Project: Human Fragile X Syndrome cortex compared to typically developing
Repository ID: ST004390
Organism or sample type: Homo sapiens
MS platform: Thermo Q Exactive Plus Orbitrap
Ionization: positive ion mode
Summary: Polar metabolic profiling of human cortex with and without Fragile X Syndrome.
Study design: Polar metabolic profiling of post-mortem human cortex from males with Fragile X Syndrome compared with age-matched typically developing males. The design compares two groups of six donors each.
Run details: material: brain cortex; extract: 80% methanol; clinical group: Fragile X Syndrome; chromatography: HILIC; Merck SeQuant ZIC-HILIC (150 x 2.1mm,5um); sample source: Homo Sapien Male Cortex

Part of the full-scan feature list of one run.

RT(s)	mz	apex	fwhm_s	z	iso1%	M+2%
766	123.055	2.3e6	264	-	-	-
768	118.086	6.1e6	26	-	-	-
771	175.119	5.6e6	6	-	-	-
779	118.086	6.1e6	16	-	-	-
779	137.071	2.8e6	35	-	-	-
786	175.119	5.1e7	12	-	-	-
786	119.086	8.2e5	153	-	-	-
792	130.098	7.8e5	28	-	-	-
792	219.109	7.0e5	20	-	-	-
793	175.119	6.0e7	19	1	7	-
793	158.092	9.7e5	28	1	7	-
793	176.116	9.2e5	29	1	8	-
800	118.086	6.4e6	28	-	-	-
800	88.076	3.8e6	266	-	-	-
803	74.097	4.7e6	7	-	-	-
808	74.097	4.7e6	7	-	-	-
811	113.108	2.2e6	44	-	-	-
811	123.055	2.0e6	12	-	-	-
816	74.097	4.9e6	10	-	-	-
825	189.135	7.3e5	22	1	9	-
831	88.076	3.9e6	23	-	-	-
833	113.108	2.1e6	32	-	-	-
834	123.055	2.2e6	29	-	-	-
840	119.086	8.0e5	19	-	-	-
841	74.097	4.8e6	31	-	-	-
844	88.076	3.9e6	23	-	-	-
853	175.119	1.8e6	13	-	-	-
854	119.086	8.9e5	13	-	-	-
860	118.086	5.7e6	7	-	-	-
860	74.097	4.8e6	12	-	-	-
862	119.086	8.2e5	6	-	-	-
869	74.097	4.5e6	12	-	-	-
876	119.086	8.8e5	15	-	-	-
884	183.078	3.1e6	418	-	-	-
888	171.149	4.2e6	349	-	-	-
888	149.023	1.2e6	473	-	-	-
888	119.086	9.1e5	23	-	-	-
892	88.076	4.1e6	37	-	-	-
900	113.108	2.4e6	54	-	-	-
900	123.055	2.2e6	57	-	-	-
901	118.086	6.9e6	54	-	-	-
907	74.097	4.9e6	9	-	-	-
925	74.097	4.4e6	9	-	-	-
928	123.055	2.3e6	32	-	-	-
929	118.087	6.9e6	12	-	-	-
930	74.097	5.4e6	16	-	-	-
932	113.108	2.3e6	32	-	-	-
952	123.055	2.3e6	31	-	-	-
969	132.077	8.3e5	6	-	-	-
976	132.077	1.4e6	6	-	-	-
979	74.097	5.5e6	9	-	-	-
980	113.108	2.5e6	37	-	-	-
986	132.077	7.7e5	6	-	-	-
